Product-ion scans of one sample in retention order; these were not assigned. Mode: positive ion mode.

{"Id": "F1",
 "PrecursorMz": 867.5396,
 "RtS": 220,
 "peak_mz": [169.1103, 197.1073, 229.1371, 244.1120, 245.1101, 255.0976, 279.1565, 296.1840, 297.1876, 326.1960, 342.1706, 360.1829, 367.2616, 376.2157, 393.2433, 395.2574, 396.2605, 473.2716, 474.2748, 475.2777, 492.3146, 572.3422, 573.3478, 867.5393],
 "relInt": [6, 14, 4, 3, 4, 2, 2, 23, 3, 2, 3, 4, 5, 8, 2, 8, 2, 100, 27, 5, 4, 7, 2, 21]}

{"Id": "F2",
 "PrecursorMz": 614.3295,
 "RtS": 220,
 "peak_mz": [70.0268, 116.0397, 166.0379, 176.0225, 183.1265, 184.1304, 194.0348, 211.1244, 212.1271, 229.1360, 231.1060, 259.1035, 260.1064, 261.1194, 262.1220, 287.1006, 289.1157, 290.1190, 326.1960, 327.1999, 348.1783, 386.1727, 461.2675, 481.2012, 498.2297, 594.2903, 611.3165, 612.3167],
 "relInt": [5, 11, 3, 3, 38, 5, 9, 35, 5, 12, 6, 26, 4, 100, 17, 4, 36, 7, 13, 3, 4, 7, 6, 3, 6, 3, 17, 8]}

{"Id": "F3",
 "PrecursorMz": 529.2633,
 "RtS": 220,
 "peak_mz": [70.0263, 116.0401, 130.0359, 155.0552, 183.1259, 227.0996, 228.1030, 229.1369, 230.1406, 255.0968, 256.1004, 257.1061, 283.0931, 284.0965, 380.1519],
 "relInt": [6, 4, 10, 2, 3, 89, 16, 21, 3, 100, 19, 2, 24, 4, 2]}

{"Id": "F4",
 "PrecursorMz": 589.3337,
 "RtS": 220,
 "peak_mz": [70.0263, 86.0605, 116.0394, 120.0503, 126.0259, 151.0245, 163.0257, 183.1264, 184.0534, 195.0905, 211.1257, 215.1190, 217.1127, 219.0942, 220.0968, 227.0935, 229.1366, 230.1396, 235.1010, 236.1219, 237.1198, 244.1116, 245.1067, 263.1257, 264.1202, 326.1967, 327.1984, 360.1584],
 "relInt": [11, 6, 8, 4, 4, 24, 12, 8, 10, 6, 5, 4, 3, 42, 6, 3, 80, 9, 4, 68, 12, 4, 5, 4, 12, 100, 21, 8]}

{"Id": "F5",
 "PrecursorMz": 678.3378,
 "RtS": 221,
 "peak_mz": [70.0263, 116.0397, 183.1268, 184.1300, 211.1243, 212.1277, 229.1363, 240.0349, 258.0466, 259.0497, 325.1298, 326.1324, 326.1961, 327.1350, 327.1994, 353.1259, 354.1292, 450.1829, 451.1859, 473.2719, 563.2700],
 "relInt": [4, 10, 51, 6, 46, 6, 9, 5, 20, 3, 100, 20, 19, 2, 4, 48, 11, 9, 3, 2, 4]}

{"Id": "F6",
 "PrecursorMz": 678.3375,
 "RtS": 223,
 "peak_mz": [70.0263, 116.0397, 183.1268, 184.1300, 211.1243, 212.1280, 229.1366, 240.0346, 258.0468, 259.0493, 325.1296, 326.1324, 326.1958, 327.1353, 327.1987, 353.1258, 354.1293, 450.1831, 451.1866, 473.2716, 563.2696],
 "relInt": [4, 9, 50, 6, 42, 6, 11, 5, 21, 3, 100, 20, 17, 2, 4, 44, 10, 8, 2, 5, 4]}

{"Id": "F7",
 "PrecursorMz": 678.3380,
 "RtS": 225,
 "peak_mz": [70.0266, 86.0610, 116.0393, 120.0510, 183.1268, 184.1297, 195.0899, 211.1243, 212.1269, 217.1139, 229.1366, 230.1415, 240.0349, 244.1118, 245.1084, 258.0472, 271.1299, 325.1299, 326.1320, 326.1960, 327.1985, 342.1721, 353.1256, 354.1285, 360.1823, 376.2141, 450.1829, 473.2708],
 "relInt": [10, 5, 15, 5, 68, 6, 4, 58, 8, 6, 35, 6, 6, 10, 9, 21, 6, 100, 21, 30, 6, 5, 51, 12, 10, 8, 10, 42]}

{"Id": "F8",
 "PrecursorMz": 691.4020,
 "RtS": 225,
 "peak_mz": [70.0262, 116.0401, 183.1270, 199.0863, 211.1241, 217.1133, 227.0847, 229.1369, 230.0956, 244.1125, 245.1038, 250.1029, 326.1970, 329.1389, 335.1964, 342.1710, 344.1720, 345.1753, 360.1826, 363.1939, 455.2609, 460.2509, 472.2848, 573.3379, 583.3220, 584.3247, 688.4035, 689.4048],
 "relInt": [27, 30, 65, 26, 100, 22, 52, 88, 18, 29, 29, 63, 90, 21, 19, 41, 79, 18, 24, 71, 34, 26, 18, 47, 72, 29, 47, 32]}

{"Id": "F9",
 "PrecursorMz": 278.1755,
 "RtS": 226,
 "peak_mz": [84.0449, 91.0195, 105.0375, 115.0237, 117.0393, 118.0431, 129.0407, 141.0428, 155.0597, 178.0545, 179.0617, 180.0657, 190.0554, 191.0639, 192.0692, 193.0783, 203.0650, 204.0724, 205.0806, 206.0838, 207.0950, 217.0822, 218.0900, 219.0931, 231.0994, 233.1144, 234.1177, 278.1757],
 "relInt": [6, 39, 48, 13, 59, 5, 21, 8, 39, 30, 36, 5, 6, 100, 26, 13, 25, 30, 56, 8, 5, 11, 66, 11, 5, 81, 12, 38]}

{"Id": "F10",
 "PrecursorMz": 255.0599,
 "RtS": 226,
 "peak_mz": [154.0395, 155.0391, 181.0533, 182.0543, 209.0510, 210.0548, 227.0631, 228.0669, 237.0473, 255.0611],
 "relInt": [21, 3, 100, 9, 54, 7, 81, 12, 2, 4]}

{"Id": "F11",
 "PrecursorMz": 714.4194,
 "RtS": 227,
 "peak_mz": [70.0272, 116.0394, 183.1266, 195.0910, 211.1245, 215.1186, 217.1136, 229.1361, 244.1132, 245.1102, 263.1225, 274.1038, 275.1049, 296.0906, 324.0868, 326.1956, 342.1717, 358.1567, 359.1591, 359.1980, 360.1867, 365.2090, 376.2144, 386.1519, 387.1943, 388.1979, 473.2713, 474.2734],
 "relInt": [9, 14, 25, 8, 17, 10, 13, 44, 13, 15, 9, 76, 13, 26, 34, 20, 9, 29, 10, 31, 16, 10, 17, 15, 37, 8, 100, 31]}

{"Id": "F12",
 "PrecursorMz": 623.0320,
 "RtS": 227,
 "peak_mz": [70.0264, 116.0401, 183.1267, 184.1296, 188.0230, 206.0350, 211.1242, 212.1279, 229.1365, 273.1198, 274.1227, 301.1168, 302.1200, 326.1960, 327.1994, 331.9429, 351.9493, 393.9644, 398.1744, 413.9711, 415.9655, 455.9812, 475.9887, 477.9848, 540.0033, 541.0077, 558.0142, 623.0312],
 "relInt": [6, 12, 52, 5, 5, 10, 48, 5, 11, 100, 11, 63, 9, 18, 3, 6, 4, 10, 19, 7, 6, 9, 10, 19, 47, 4, 15, 46]}

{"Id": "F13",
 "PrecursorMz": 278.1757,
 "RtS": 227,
 "peak_mz": [84.0450, 91.0195, 103.0214, 105.0375, 115.0233, 117.0393, 118.0426, 129.0411, 141.0424, 153.0435, 155.0597, 178.0544, 179.0622, 180.0658, 190.0550, 191.0638, 192.0694, 193.0784, 203.0651, 204.0723, 205.0806, 206.0840, 217.0821, 218.0898, 219.0933, 233.1144, 234.1181, 278.1755],
 "relInt": [7, 49, 6, 59, 15, 67, 6, 23, 9, 5, 40, 33, 39, 5, 6, 100, 26, 16, 33, 36, 53, 9, 12, 66, 13, 72, 11, 32]}

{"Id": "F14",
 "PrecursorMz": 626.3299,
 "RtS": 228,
 "peak_mz": [70.0264, 116.0399, 178.0379, 183.1267, 184.1301, 188.0235, 206.0357, 211.1244, 212.1275, 229.1368, 273.1199, 274.1230, 301.1165, 302.1196, 326.1960, 327.1995, 398.1743, 399.1779, 623.0312, 624.0336],
 "relInt": [5, 10, 4, 53, 6, 5, 13, 43, 6, 8, 100, 17, 60, 11, 14, 3, 16, 5, 10, 2]}

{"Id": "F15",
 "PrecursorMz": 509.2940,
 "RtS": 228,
 "peak_mz": [70.0263, 71.0306, 86.0605, 110.0387, 116.0401, 120.0510, 156.0763, 178.0389, 183.1277, 184.0752, 206.0371, 211.1235, 215.1213, 217.1146, 227.0982, 229.1377, 245.0981, 252.1340, 253.1391, 255.0985, 273.1196, 274.1232, 281.1355, 282.1381, 301.1171, 326.1942, 342.1682, 399.1511],
 "relInt": [41, 4, 5, 4, 24, 7, 22, 3, 16, 6, 7, 8, 4, 4, 7, 15, 8, 4, 7, 4, 35, 5, 100, 19, 7, 3, 3, 4]}

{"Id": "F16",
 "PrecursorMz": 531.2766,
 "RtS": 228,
 "peak_mz": [70.0264, 110.0397, 116.0400, 120.0504, 127.0575, 138.0245, 155.0557, 183.1270, 206.0364, 227.0972, 229.1365, 230.1398, 251.1199, 266.1133, 273.1202, 280.1310, 281.1334, 308.1268, 321.1305, 322.1351, 348.1791, 349.1826, 388.2134, 389.2148, 434.2207, 435.2227, 503.2817, 531.2758],
 "relInt": [7, 4, 7, 4, 4, 5, 7, 4, 5, 3, 23, 3, 13, 3, 9, 21, 5, 8, 18, 3, 21, 5, 15, 4, 36, 7, 3, 100]}

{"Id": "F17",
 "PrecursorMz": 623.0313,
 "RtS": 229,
 "peak_mz": [70.0264, 116.0397, 178.0380, 183.1268, 184.1299, 188.0235, 206.0361, 211.1241, 212.1277, 229.1365, 273.1200, 274.1231, 301.1170, 302.1198, 326.1961, 327.1988, 331.9427, 393.9635, 398.1748, 399.1761, 413.9692, 415.9662, 455.9809, 475.9894, 477.9845, 540.0037, 558.0148, 623.0322],
 "relInt": [5, 10, 3, 53, 4, 5, 12, 41, 4, 8, 100, 12, 57, 8, 15, 2, 2, 4, 16, 3, 2, 2, 4, 4, 7, 18, 6, 17]}

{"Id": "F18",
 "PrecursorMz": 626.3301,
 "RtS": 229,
 "peak_mz": [70.0266, 116.0396, 178.0381, 183.1269, 184.1300, 188.0236, 206.0357, 211.1243, 212.1275, 229.1368, 273.1199, 274.1232, 301.1166, 302.1197, 326.1958, 327.1987, 398.1743, 399.1776, 623.0317, 624.0351],
 "relInt": [6, 11, 4, 54, 7, 5, 14, 38, 5, 8, 100, 17, 54, 10, 13, 3, 14, 4, 10, 2]}

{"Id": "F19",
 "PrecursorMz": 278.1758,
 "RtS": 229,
 "peak_mz": [84.0444, 91.0193, 105.0374, 115.0231, 117.0392, 118.0428, 129.0407, 141.0421, 153.0441, 155.0598, 156.0637, 178.0547, 179.0621, 180.0663, 190.0554, 191.0635, 192.0696, 193.0789, 203.0646, 204.0720, 205.0804, 206.0843, 217.0812, 218.0897, 219.0932, 233.1144, 234.1183, 278.1754],
 "relInt": [6, 37, 51, 13, 60, 6, 21, 9, 4, 37, 5, 27, 36, 7, 5, 100, 25, 15, 30, 29, 53, 9, 12, 65, 11, 72, 12, 34]}

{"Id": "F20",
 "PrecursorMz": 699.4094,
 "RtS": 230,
 "peak_mz": [70.0266, 116.0393, 120.0504, 126.0253, 167.0942, 183.1270, 195.0915, 211.1222, 217.1137, 227.1205, 229.1362, 245.1112, 246.1157, 263.1241, 279.1558, 310.1797, 314.1739, 324.1806, 326.1943, 338.1761, 342.1713, 360.1821, 361.1843, 376.2151, 377.2180, 473.2711, 474.2742, 475.2781],
 "relInt": [5, 3, 8, 4, 3, 3, 7, 3, 10, 3, 8, 13, 3, 14, 10, 3, 6, 5, 3, 3, 8, 23, 5, 23, 5, 100, 33, 5]}

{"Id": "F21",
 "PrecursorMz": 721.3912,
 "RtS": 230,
 "peak_mz": [70.0266, 86.0599, 116.0405, 120.0498, 183.1263, 195.0915, 211.1254, 215.1206, 229.1362, 230.1401, 244.1117, 245.1094, 326.1955, 327.1985, 360.1803, 365.2099, 369.1474, 382.1669, 393.2049, 461.2315, 462.2358, 473.2726, 495.2549, 562.3016, 608.3052, 609.3082, 610.3122, 721.3917],
 "relInt": [3, 2, 2, 2, 4, 1, 4, 2, 13, 2, 3, 2, 14, 2, 2, 6, 2, 2, 3, 5, 1, 5, 2, 2, 31, 10, 2, 100]}

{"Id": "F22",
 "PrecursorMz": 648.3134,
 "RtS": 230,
 "peak_mz": [70.0270, 116.0396, 183.1267, 211.1247, 215.1171, 217.1124, 229.1365, 244.1123, 245.1118, 251.1219, 263.1211, 295.1031, 323.0974, 326.1985, 348.1800, 349.1834, 389.2107, 438.1712, 461.2693, 487.2474, 505.2502, 532.2731, 533.2731, 551.2571, 552.2560, 645.3586, 646.3615, 648.3127],
 "relInt": [5, 10, 8, 6, 4, 4, 22, 14, 5, 6, 4, 18, 4, 4, 17, 4, 4, 8, 12, 6, 11, 18, 5, 25, 7, 51, 23, 100]}

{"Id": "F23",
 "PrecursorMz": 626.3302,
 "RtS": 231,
 "peak_mz": [70.0266, 116.0398, 178.0386, 183.1268, 184.1304, 188.0238, 206.0362, 211.1240, 212.1276, 229.1365, 230.0939, 230.1389, 273.1200, 274.1232, 282.1307, 301.1168, 302.1196, 326.1966, 327.1993, 398.1745, 399.1783, 478.9875, 541.0059, 622.0273, 623.0314, 624.0346],
 "relInt": [10, 12, 4, 55, 6, 6, 14, 38, 4, 24, 3, 3, 100, 16, 4, 50, 9, 13, 3, 12, 4, 2, 7, 2, 49, 11]}

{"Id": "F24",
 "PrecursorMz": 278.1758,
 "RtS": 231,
 "peak_mz": [84.0446, 91.0197, 103.0211, 105.0376, 115.0236, 117.0394, 118.0438, 129.0412, 141.0425, 155.0604, 167.0351, 178.0544, 179.0619, 185.0496, 191.0635, 192.0692, 193.0782, 203.0647, 204.0720, 205.0800, 206.0835, 207.0967, 217.0826, 218.0898, 219.0929, 233.1145, 234.1180, 278.1754],
 "relInt": [6, 49, 5, 46, 12, 59, 6, 21, 10, 36, 6, 30, 35, 7, 100, 21, 14, 29, 28, 48, 9, 6, 11, 60, 9, 70, 11, 27]}

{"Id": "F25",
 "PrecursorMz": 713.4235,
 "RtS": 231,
 "peak_mz": [70.0267, 116.0404, 120.0505, 126.0254, 183.1265, 195.0918, 217.1142, 229.1363, 230.1406, 241.1370, 245.1111, 247.1028, 263.1237, 275.0991, 279.1560, 323.1644, 326.1960, 342.1714, 351.1612, 360.1823, 365.2097, 372.1566, 376.2145, 377.2182, 473.2713, 474.2747, 475.2786, 572.3416],
 "relInt": [5, 3, 7, 4, 4, 5, 13, 24, 3, 5, 16, 10, 3, 10, 9, 7, 10, 7, 4, 11, 3, 4, 20, 4, 100, 35, 6, 4]}

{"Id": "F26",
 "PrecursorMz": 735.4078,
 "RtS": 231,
 "peak_mz": [70.0272, 116.0395, 183.1272, 211.1246, 215.1198, 229.1366, 230.0952, 244.1114, 245.1104, 252.1339, 263.1245, 326.1966, 351.2072, 360.1820, 379.2041, 382.1645, 473.2708, 475.2493, 476.2512, 495.2548, 576.3149, 577.3211, 622.3208, 623.3248, 624.3278, 644.0104, 732.3384, 735.4072],
 "relInt": [1, 1, 3, 2, 1, 7, 2, 2, 1, 2, 1, 2, 2, 2, 2, 2, 2, 4, 1, 3, 2, 1, 29, 10, 2, 2, 1, 100]}

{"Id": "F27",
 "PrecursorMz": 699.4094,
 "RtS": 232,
 "peak_mz": [70.0268, 116.0397, 120.0497, 126.0252, 183.1264, 195.0899, 197.1449, 211.1249, 215.1182, 217.1134, 225.1425, 229.1366, 230.0943, 231.1042, 244.1118, 245.1085, 252.1328, 259.1019, 263.1236, 279.1556, 326.1958, 342.1715, 360.1817, 361.1852, 376.2151, 377.2182, 473.2711, 474.2749],
 "relInt": [8, 9, 8, 5, 10, 7, 4, 11, 5, 11, 6, 27, 4, 6, 9, 14, 6, 6, 15, 10, 8, 9, 32, 5, 19, 7, 100, 26]}

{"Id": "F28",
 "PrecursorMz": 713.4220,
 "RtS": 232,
 "peak_mz": [70.0264, 116.0392, 120.0506, 126.0257, 183.1263, 195.0907, 197.1078, 211.1241, 217.1134, 229.1365, 230.1411, 241.1370, 244.1127, 245.1108, 247.1025, 263.1234, 275.0993, 279.1561, 326.1958, 342.1690, 360.1827, 365.2100, 372.1565, 376.2148, 377.2175, 473.2716, 474.2742, 475.2780],
 "relInt": [9, 6, 10, 4, 9, 5, 4, 6, 18, 44, 5, 6, 4, 16, 17, 5, 19, 10, 20, 8, 13, 8, 5, 23, 5, 100, 33, 5]}

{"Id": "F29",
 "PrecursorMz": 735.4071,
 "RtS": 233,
 "peak_mz": [70.0265, 116.0403, 183.1266, 211.1245, 215.1195, 217.1143, 227.0822, 229.1362, 230.0955, 230.1390, 244.1126, 245.1107, 252.1329, 263.1248, 302.1094, 326.1951, 351.2090, 360.1839, 379.2029, 473.2704, 475.2446, 495.2547, 622.3225, 623.3254, 644.0135, 732.3943, 733.3846, 735.4068],
 "relInt": [4, 5, 7, 7, 3, 2, 3, 20, 3, 3, 9, 3, 2, 4, 2, 6, 4, 6, 3, 4, 5, 3, 32, 10, 4, 2, 3, 100]}

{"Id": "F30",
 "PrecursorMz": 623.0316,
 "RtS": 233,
 "peak_mz": [70.0263, 116.0401, 183.1267, 217.1134, 229.1367, 234.0954, 245.1111, 269.9207, 273.1183, 289.9287, 326.1949, 331.9435, 351.9504, 353.9459, 359.1497, 360.1525, 373.9535, 393.9628, 413.9706, 415.9665, 455.9824, 457.9788, 475.9893, 477.9844, 540.0042, 541.0053, 558.0153, 623.0312],
 "relInt": [12, 8, 6, 7, 11, 5, 6, 5, 6, 7, 6, 12, 8, 4, 21, 4, 4, 24, 14, 13, 21, 7, 22, 40, 100, 9, 32, 96]}

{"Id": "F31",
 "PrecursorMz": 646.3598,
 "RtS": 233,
 "peak_mz": [70.0266, 116.0396, 120.0507, 126.0244, 160.0874, 179.0585, 183.1270, 195.0915, 211.1257, 217.1137, 229.1351, 244.1104, 245.1090, 259.1650, 260.1693, 263.1237, 264.1269, 285.1082, 287.1618, 326.1976, 360.1825, 361.1853, 382.1658, 399.1438, 500.2122, 546.2191, 643.2748, 644.2764],
 "relInt": [7, 10, 3, 4, 22, 18, 7, 4, 4, 9, 18, 5, 7, 32, 5, 73, 13, 18, 12, 4, 100, 22, 7, 3, 4, 10, 36, 18]}

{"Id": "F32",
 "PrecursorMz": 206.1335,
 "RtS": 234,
 "peak_mz": [79.0173, 103.0213, 105.0374, 106.0400],
 "relInt": [11, 15, 100, 6]}

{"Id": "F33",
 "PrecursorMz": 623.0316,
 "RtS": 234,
 "peak_mz": [70.0268, 116.0400, 183.1267, 217.1140, 229.1374, 244.1118, 245.1107, 269.9208, 289.9294, 291.9255, 326.1963, 331.9427, 351.9502, 359.1504, 373.9538, 393.9620, 395.9588, 413.9707, 415.9658, 455.9825, 457.9779, 475.9895, 477.9841, 478.9863, 540.0040, 541.0062, 558.0142, 623.0313],
 "relInt": [7, 7, 4, 7, 8, 5, 4, 4, 5, 4, 5, 11, 8, 9, 4, 20, 5, 14, 10, 18, 7, 20, 40, 4, 99, 9, 31, 100]}

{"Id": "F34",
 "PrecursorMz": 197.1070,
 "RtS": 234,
 "peak_mz": [70.0259, 72.0411, 98.0261, 100.0425, 111.9974, 116.9547, 124.0823, 128.0346, 130.0361, 133.0251, 137.0453, 139.0582, 141.1118, 143.0480, 153.0393, 154.0477, 155.0516, 167.0341, 169.1094, 180.0774, 181.0515, 197.1077],
 "relInt": [47, 9, 61, 23, 11, 7, 55, 5, 6, 6, 6, 5, 12, 5, 12, 100, 8, 5, 40, 9, 9, 53]}

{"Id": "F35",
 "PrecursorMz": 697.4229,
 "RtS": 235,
 "peak_mz": [70.0261, 116.0399, 120.0506, 126.0257, 167.0936, 183.1263, 195.0920, 197.1446, 211.1242, 217.1136, 225.1414, 229.1367, 231.1069, 244.1123, 245.1105, 259.1028, 263.1228, 279.1560, 326.1947, 342.1694, 360.1830, 361.1848, 376.2150, 377.2177, 439.2884, 473.2711, 474.2744, 475.2746],
 "relInt": [5, 4, 4, 3, 3, 6, 6, 8, 5, 8, 8, 21, 11, 4, 9, 9, 6, 7, 4, 6, 10, 2, 16, 3, 2, 100, 28, 5]}

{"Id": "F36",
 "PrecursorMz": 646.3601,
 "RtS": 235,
 "peak_mz": [70.0262, 116.0396, 120.0505, 160.0859, 179.0582, 183.1271, 211.1246, 227.0998, 229.1354, 244.1136, 245.1141, 255.0967, 256.1016, 259.1647, 263.1242, 283.0921, 284.0962, 285.1039, 287.1624, 324.1232, 326.1942, 360.1819, 381.1512, 382.1665, 392.1912, 501.2665, 643.2730, 644.2762],
 "relInt": [36, 40, 14, 20, 14, 32, 12, 15, 100, 21, 18, 25, 21, 29, 63, 20, 24, 19, 13, 29, 14, 71, 13, 12, 17, 14, 37, 19]}

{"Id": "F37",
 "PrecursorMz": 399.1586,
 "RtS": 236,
 "peak_mz": [167.0361, 168.0389, 181.0527, 185.0486, 186.0522, 195.0333, 213.0460, 214.0498, 248.1014, 249.1032, 266.1134, 267.1163, 268.1207, 294.1108],
 "relInt": [16, 2, 2, 35, 5, 7, 22, 3, 17, 3, 100, 22, 2, 2]}

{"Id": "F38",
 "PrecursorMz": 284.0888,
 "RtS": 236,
 "peak_mz": [140.0220, 167.0361, 168.0389, 181.0538, 185.0483, 186.0512, 195.0338, 213.0457, 214.0492, 238.0797, 239.0823, 284.0877],
 "relInt": [8, 85, 9, 2, 100, 11, 8, 21, 2, 22, 3, 2]}

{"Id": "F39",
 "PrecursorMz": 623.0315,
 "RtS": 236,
 "peak_mz": [211.1242, 229.1359, 269.9217, 289.9305, 290.9142, 331.9431, 351.9497, 353.9441, 393.9622, 413.9692, 415.9666, 455.9827, 457.9788, 475.9903, 477.9843, 478.9818, 540.0040, 541.0073, 558.0154, 623.0316],
 "relInt": [4, 6, 5, 6, 4, 12, 9, 4, 19, 12, 13, 19, 6, 21, 39, 4, 100, 10, 32, 97]}

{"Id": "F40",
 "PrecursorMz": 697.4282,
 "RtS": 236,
 "peak_mz": [70.0269, 86.0601, 98.0621, 116.0400, 120.0505, 126.0258, 183.1270, 195.0927, 197.1423, 211.1234, 217.1143, 225.1409, 229.1371, 231.1071, 244.1124, 245.1111, 246.1162, 263.1230, 279.1567, 326.1956, 342.1679, 360.1832, 361.1877, 376.2143, 377.2178, 473.2711, 474.2749, 475.2786],
 "relInt": [5, 2, 2, 6, 5, 4, 6, 3, 8, 6, 10, 8, 14, 3, 7, 11, 2, 6, 9, 4, 5, 14, 3, 18, 4, 100, 34, 6]}

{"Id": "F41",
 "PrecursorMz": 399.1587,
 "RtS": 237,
 "peak_mz": [167.0363, 185.0487, 186.0524, 195.0337, 213.0463, 214.0500, 248.1012, 249.1031, 266.1136, 267.1164, 268.1199, 294.1103, 325.1281],
 "relInt": [14, 32, 5, 7, 21, 3, 14, 3, 100, 22, 2, 3, 3]}

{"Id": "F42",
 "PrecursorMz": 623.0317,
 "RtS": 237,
 "peak_mz": [70.0263, 116.0397, 183.1267, 184.1301, 188.0233, 206.0358, 211.1242, 212.1277, 229.1362, 273.1198, 274.1226, 289.9295, 301.1166, 302.1193, 326.1961, 331.9432, 351.9493, 393.9629, 398.1742, 413.9703, 415.9665, 455.9823, 475.9893, 477.9845, 540.0042, 541.0073, 558.0153, 623.0320],
 "relInt": [8, 17, 75, 6, 13, 20, 59, 6, 13, 100, 13, 5, 63, 9, 18, 10, 7, 18, 20, 10, 12, 14, 16, 30, 80, 8, 26, 74]}

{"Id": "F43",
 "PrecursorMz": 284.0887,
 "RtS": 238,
 "peak_mz": [120.0505, 130.9730, 140.0213, 167.0359, 168.0387, 185.0486, 186.0515, 195.0338, 213.0465, 238.0797, 239.0829],
 "relInt": [2, 3, 11, 91, 11, 100, 11, 6, 23, 21, 4]}

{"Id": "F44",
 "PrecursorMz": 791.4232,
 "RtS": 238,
 "peak_mz": [70.0267, 116.0398, 171.0376, 183.1266, 184.1307, 211.1249, 212.1262, 229.1367, 230.1396, 244.1124, 245.1039, 258.0457, 325.1299, 326.1329, 326.1951, 342.2278, 353.1256, 354.1279, 360.1852, 439.2846, 440.2890, 450.1827, 451.1858, 473.2714, 535.2778, 563.2701, 564.2718, 791.4205],
 "relInt": [7, 5, 3, 29, 4, 14, 2, 100, 12, 7, 4, 5, 64, 13, 9, 3, 64, 9, 4, 15, 5, 15, 5, 5, 3, 9, 3, 5]}

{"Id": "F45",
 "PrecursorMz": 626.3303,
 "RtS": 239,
 "peak_mz": [70.0264, 116.0399, 183.1267, 184.1301, 188.0238, 206.0360, 207.0389, 211.1243, 212.1269, 229.1364, 273.1201, 274.1232, 275.1247, 301.1167, 302.1198, 326.1956, 327.1992, 398.1745, 399.1778, 511.2644, 541.0061, 623.0321, 624.0339],
 "relInt": [10, 16, 76, 10, 19, 24, 3, 52, 8, 10, 100, 17, 2, 59, 12, 15, 3, 18, 5, 2, 2, 17, 5]}

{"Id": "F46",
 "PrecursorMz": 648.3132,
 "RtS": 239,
 "peak_mz": [70.0265, 116.0399, 120.0508, 138.0247, 183.1261, 211.1268, 217.0997, 229.1373, 244.1122, 251.1200, 273.1168, 296.0897, 297.1254, 324.0874, 326.1970, 348.1822, 437.1782, 438.1703, 439.1774, 505.2515, 506.2534, 533.2446, 551.2563, 552.2592, 553.2656, 620.3159, 645.3511, 648.3124],
 "relInt": [2, 4, 2, 1, 3, 2, 4, 7, 3, 3, 1, 5, 2, 11, 1, 6, 3, 10, 2, 9, 3, 1, 25, 8, 2, 1, 2, 100]}

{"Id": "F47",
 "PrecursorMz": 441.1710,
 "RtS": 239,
 "peak_mz": [70.0262, 86.0611, 167.0359, 183.1264, 185.0491, 186.0522, 195.0337, 211.1240, 212.0624, 213.0467, 214.0483, 229.1366, 248.1015, 249.1067, 262.1205, 266.1132, 267.1163, 280.1298, 281.1335, 294.1105, 296.0890, 297.0922, 324.0850],
 "relInt": [3, 2, 14, 6, 31, 5, 8, 2, 9, 28, 3, 4, 8, 3, 2, 100, 21, 33, 5, 3, 24, 4, 2]}

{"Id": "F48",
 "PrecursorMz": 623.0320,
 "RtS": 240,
 "peak_mz": [70.0265, 116.0396, 183.1267, 184.1297, 188.0237, 206.0359, 211.1243, 212.1276, 229.1364, 273.1201, 274.1224, 301.1166, 302.1191, 326.1955, 331.9432, 351.9512, 393.9629, 398.1744, 399.1786, 413.9694, 415.9666, 455.9821, 475.9903, 477.9848, 540.0037, 541.0057, 558.0140, 623.0310],
 "relInt": [10, 14, 75, 7, 17, 23, 55, 5, 12, 100, 12, 62, 9, 15, 5, 4, 9, 17, 3, 6, 6, 8, 10, 18, 45, 4, 15, 43]}

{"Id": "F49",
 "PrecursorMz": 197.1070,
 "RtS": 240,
 "peak_mz": [70.0265, 72.0423, 91.0200, 98.0257, 98.9425, 100.0418, 105.0377, 107.0284, 108.0371, 109.0459, 111.9990, 121.0440, 124.0815, 124.9876, 126.0035, 132.9286, 137.0430, 141.1113, 143.0438, 153.0404, 154.0473, 155.0516, 156.0529, 158.0659, 169.0729, 169.1080, 180.0767, 197.1056],
 "relInt": [44, 23, 7, 47, 6, 14, 5, 12, 29, 5, 7, 7, 44, 7, 8, 6, 7, 11, 6, 21, 100, 20, 7, 5, 6, 39, 7, 64]}

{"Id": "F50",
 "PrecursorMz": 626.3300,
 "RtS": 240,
 "peak_mz": [70.0265, 116.0400, 183.1266, 184.1301, 188.0232, 206.0356, 207.0387, 211.1243, 212.1272, 229.1369, 273.1200, 274.1228, 301.1168, 302.1189, 326.1955, 327.1981, 398.1746, 399.1776, 511.2628, 541.0063, 623.0319, 624.0344],
 "relInt": [11, 16, 78, 10, 19, 27, 2, 50, 7, 11, 100, 18, 56, 11, 13, 3, 15, 4, 2, 4, 35, 8]}

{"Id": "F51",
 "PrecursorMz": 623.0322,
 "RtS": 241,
 "peak_mz": [70.0265, 116.0398, 183.1267, 184.1296, 188.0239, 206.0360, 211.1241, 212.1274, 229.1363, 273.1202, 274.1236, 301.1168, 302.1200, 326.1958, 331.9438, 351.9511, 393.9626, 398.1745, 413.9714, 415.9671, 455.9826, 457.9787, 475.9893, 477.9851, 540.0038, 541.0067, 558.0149, 623.0316],
 "relInt": [11, 16, 77, 8, 17, 22, 50, 6, 12, 100, 11, 60, 9, 15, 12, 7, 19, 18, 13, 12, 17, 6, 17, 35, 87, 7, 28, 83]}

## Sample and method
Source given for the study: Skin microbe isolates
Instrument: impact HD
This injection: medium: TSB; material: culture extract of skin isolate; extract: SPE HLB, 100% MeOH elution; setting: human skin isolate
Title: Human Skin Microbiome Isolates
